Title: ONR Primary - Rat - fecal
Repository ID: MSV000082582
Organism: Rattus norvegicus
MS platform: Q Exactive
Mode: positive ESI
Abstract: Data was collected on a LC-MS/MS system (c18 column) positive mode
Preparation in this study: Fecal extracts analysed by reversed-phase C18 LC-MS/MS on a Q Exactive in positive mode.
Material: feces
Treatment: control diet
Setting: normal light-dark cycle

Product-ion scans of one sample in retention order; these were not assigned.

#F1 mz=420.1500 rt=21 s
- abundant [> 50 %]: 420.1480
- low abundance [≤ 15 %]: 50.9584, 164.9216, 179.0026, 220.8142, 244.0807, 258.0948, 283.0219

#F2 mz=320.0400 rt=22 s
- abundant [> 50 %]: 203.0260
- less abundant [15–50 %]: 168.0572, 221.0365, 320.0362
- low abundance [≤ 15 %]: 70.0659, 72.0814, 84.0450, 84.0811, 85.0289, 88.0764, 110.0720, 128.0710, 138.9949, 175.0319, 177.0472, 185.0610, 193.0426, 204.0312, 205.0421, 223.0527, 273.0544, 285.0000, 303.0091

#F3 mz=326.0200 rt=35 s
- abundant [> 50 %]: 204.0578, 205.0422, 227.0236, 326.0223
- less abundant [15–50 %]: 104.9621, 226.0390, 244.0508
- low abundance [≤ 15 %]: 67.0546, 70.0655, 81.0043, 138.0107, 155.8056, 173.8730, 177.9098, 178.9501, 205.0603, 222.0676, 228.0560, 308.9975

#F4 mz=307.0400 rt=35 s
- abundant [> 50 %]: 207.0387
- less abundant [15–50 %]: 205.0418, 208.0422
- low abundance [≤ 15 %]: 140.0077, 152.0621, 169.0645, 170.0728, 171.0757, 179.0436, 189.0281, 204.0589, 206.0568, 288.0245, 289.0106, 307.0404

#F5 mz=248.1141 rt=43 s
- abundant [> 50 %]: 248.1145
- less abundant [15–50 %]: 84.9599, 192.9111, 230.1050
- low abundance [≤ 15 %]: 91.9138, 174.9000, 186.1969, 210.9213, 217.0950, 220.9057

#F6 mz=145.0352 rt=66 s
- abundant [> 50 %]: 84.9599, 122.0193
- less abundant [15–50 %]: 121.9663
- low abundance [≤ 15 %]: 62.9295, 72.0813, 85.9633, 97.0079, 98.0602, 102.9705, 104.0088

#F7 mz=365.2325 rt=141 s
- abundant [> 50 %]: 365.2318
- low abundance [≤ 15 %]: 70.0656, 84.0810, 91.0543, 147.1687, 293.7736, 294.7766, 311.2004

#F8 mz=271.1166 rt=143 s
- abundant [> 50 %]: 271.1163
- less abundant [15–50 %]: 192.9111
- low abundance [≤ 15 %]: 58.0348, 83.0612, 84.9599, 168.9002, 210.9215, 248.0231, 248.8994, 266.0327

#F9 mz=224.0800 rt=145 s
- abundant [> 50 %]: 125.0153, 179.0623, 207.0573
- less abundant [15–50 %]: 224.0839
- low abundance [≤ 15 %]: 67.0546, 126.0187, 138.9946, 141.0102, 151.0312, 153.0698, 154.0779, 163.0310, 165.0105, 180.0659, 189.0466, 206.0732, 208.0605

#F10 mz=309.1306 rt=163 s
- abundant [> 50 %]: 309.1306
- less abundant [15–50 %]: 234.0866
- low abundance [≤ 15 %]: 51.9760, 66.9474, 86.0965

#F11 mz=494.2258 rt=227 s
- abundant [> 50 %]: 202.0842, 494.2299
- low abundance [≤ 15 %]: 61.9538, 91.9127, 99.8545, 124.0425, 177.2015, 220.2326, 246.1126

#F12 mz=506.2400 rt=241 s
- abundant [> 50 %]: 483.2267
- less abundant [15–50 %]: 171.0921, 401.1999, 419.2121, 465.2166
- low abundance [≤ 15 %]: 84.9600, 107.0858, 109.1012, 153.9864, 180.1024, 195.0284, 215.0826, 267.1062, 297.0749, 309.1584, 311.0241, 374.7486, 383.1902, 437.2220, 466.2207, 484.2305, 501.2366

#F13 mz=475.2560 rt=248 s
- abundant [> 50 %]: 305.1132
- low abundance [≤ 15 %]: 55.8977, 78.0275, 83.0856, 205.7988, 243.1131, 245.0925, 246.0757, 306.1168, 424.7151, 430.1996

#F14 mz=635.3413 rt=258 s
- abundant [> 50 %]: 202.0842, 331.1631
- less abundant [15–50 %]: 148.0741, 204.0638, 206.0793
- low abundance [≤ 15 %]: 69.9550, 118.9396, 183.9051, 327.1687

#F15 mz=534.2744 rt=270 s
- abundant [> 50 %]: 362.2331, 447.2432, 465.2527
- less abundant [15–50 %]: 344.2243, 411.2213, 429.2315, 511.2596
- low abundance [≤ 15 %]: 56.0138, 59.9077, 149.0963, 363.2367, 383.7183, 448.2441, 466.2549, 493.2505

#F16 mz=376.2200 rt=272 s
- abundant [> 50 %]: 357.2048, 357.2708
- less abundant [15–50 %]: 51.0760, 91.9145, 150.1737, 160.1203, 308.2879, 358.2069

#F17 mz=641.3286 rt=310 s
- abundant [> 50 %]: 224.0661, 337.1499
- less abundant [15–50 %]: 212.0661, 315.1678
- low abundance [≤ 15 %]: 225.0696, 338.1532, 349.1509, 641.3331

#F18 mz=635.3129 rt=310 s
- abundant [> 50 %]: 349.1437
- less abundant [15–50 %]: 224.0604, 331.1317, 367.1548
- low abundance [≤ 15 %]: 90.0161, 140.9512, 180.1032, 206.0483, 242.0707, 254.0705, 343.1441, 350.1479, 361.1450, 368.1595, 372.1588, 385.1443, 456.2173, 462.3223, 510.2281, 536.2835, 612.7614, 635.3141

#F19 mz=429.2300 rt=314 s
- abundant [> 50 %]: 429.2260
- low abundance [≤ 15 %]: 109.1013, 111.0810, 147.1182, 173.1337, 371.3135, 389.2711

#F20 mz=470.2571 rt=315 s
- abundant [> 50 %]: 447.2423
- less abundant [15–50 %]: 429.2312
- low abundance [≤ 15 %]: 171.1390, 180.1028, 430.2376, 448.2451

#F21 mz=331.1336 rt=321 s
- abundant [> 50 %]: 283.1308, 331.1353
- low abundance [≤ 15 %]: 81.0701, 203.1068, 285.1877

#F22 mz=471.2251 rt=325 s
- abundant [> 50 %]: 80.9481, 435.2484
- less abundant [15–50 %]: 447.2431
- low abundance [≤ 15 %]: 91.9122, 413.2670, 429.2340, 430.2355, 436.2533, 448.2437, 465.2512, 466.2597, 471.2291

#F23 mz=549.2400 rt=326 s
- abundant [> 50 %]: 413.2666, 435.2483
- low abundance [≤ 15 %]: 141.0499, 275.0927, 345.9764, 359.0938, 410.8980, 412.4071, 414.2698, 436.2497

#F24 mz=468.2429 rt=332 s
- abundant [> 50 %]: 445.2251
- less abundant [15–50 %]: 80.9482, 427.2160, 433.2346
- low abundance [≤ 15 %]: 63.0237, 93.9837, 124.1515, 133.1320, 148.9875, 248.0164, 321.8380, 436.9528

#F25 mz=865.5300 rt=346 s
- abundant [> 50 %]: 80.9481
- less abundant [15–50 %]: 437.2641, 473.2410
- low abundance [≤ 15 %]: 474.2457

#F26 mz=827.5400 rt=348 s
- abundant [> 50 %]: 435.2489, 436.2535
- less abundant [15–50 %]: 437.2609
- low abundance [≤ 15 %]: 91.9114, 168.8851, 548.5897, 599.1494, 768.9653

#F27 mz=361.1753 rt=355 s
- abundant [> 50 %]: 361.1754
- less abundant [15–50 %]: 321.1834, 343.1667
- low abundance [≤ 15 %]: 70.9489, 81.0991

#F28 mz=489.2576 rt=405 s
- abundant [> 50 %]: 421.2695
- less abundant [15–50 %]: 90.9767, 489.2565
- low abundance [≤ 15 %]: 50.0715, 82.9452, 91.9097, 132.1430, 467.1328

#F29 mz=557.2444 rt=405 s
- abundant [> 50 %]: 421.2698
- less abundant [15–50 %]: 90.9768, 489.2573
- low abundance [≤ 15 %]: 171.9077, 422.2726, 536.2729

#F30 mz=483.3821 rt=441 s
- abundant [> 50 %]: 483.3846
- less abundant [15–50 %]: 64.9779, 193.1201
- low abundance [≤ 15 %]: 66.0164, 90.9770, 126.9350, 305.7530, 313.2502, 331.2613, 444.2478

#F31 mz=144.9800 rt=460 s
- abundant [> 50 %]: 121.9663
- less abundant [15–50 %]: 62.9295
- low abundance [≤ 15 %]: 103.9557, 144.9823

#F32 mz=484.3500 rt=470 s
- abundant [> 50 %]: 484.3510
- less abundant [15–50 %]: 321.2771, 349.2108
- low abundance [≤ 15 %]: 134.0408, 221.1823

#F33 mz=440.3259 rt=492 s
- abundant [> 50 %]: 440.3262
- less abundant [15–50 %]: 158.0340
- low abundance [≤ 15 %]: 90.9767, 141.8718, 158.9649, 222.0985, 264.9784, 305.1157, 305.2813

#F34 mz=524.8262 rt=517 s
- abundant [> 50 %]: 184.8892, 252.8767
- less abundant [15–50 %]: 320.8645
- low abundance [≤ 15 %]: 58.9015, 71.9235, 89.1099, 184.2278, 301.9113, 448.3533, 472.8694, 496.4001

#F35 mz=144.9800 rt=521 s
- abundant [> 50 %]: 121.9663
- less abundant [15–50 %]: 62.9295
- low abundance [≤ 15 %]: 103.9557, 144.9823

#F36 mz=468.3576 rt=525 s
- abundant [> 50 %]: 468.3580
- less abundant [15–50 %]: 186.0653
- low abundance [≤ 15 %]: 50.0306, 90.9771, 131.9470, 305.2835, 320.8828

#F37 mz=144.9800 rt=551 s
- abundant [> 50 %]: 121.9662
- less abundant [15–50 %]: 62.9295
- low abundance [≤ 15 %]: 103.9557, 144.9823

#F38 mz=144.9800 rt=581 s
- abundant [> 50 %]: 121.9663
- less abundant [15–50 %]: 62.9295
- low abundance [≤ 15 %]: 103.9557, 144.9823

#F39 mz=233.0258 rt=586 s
- abundant [> 50 %]: 87.9771, 104.0085
- less abundant [15–50 %]: 147.0145
- low abundance [≤ 15 %]: 98.8753, 100.1200, 105.0040, 135.9429, 159.8279, 174.1284

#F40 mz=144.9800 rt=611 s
- abundant [> 50 %]: 121.9663
- less abundant [15–50 %]: 62.9295
- low abundance [≤ 15 %]: 103.9557, 144.9823
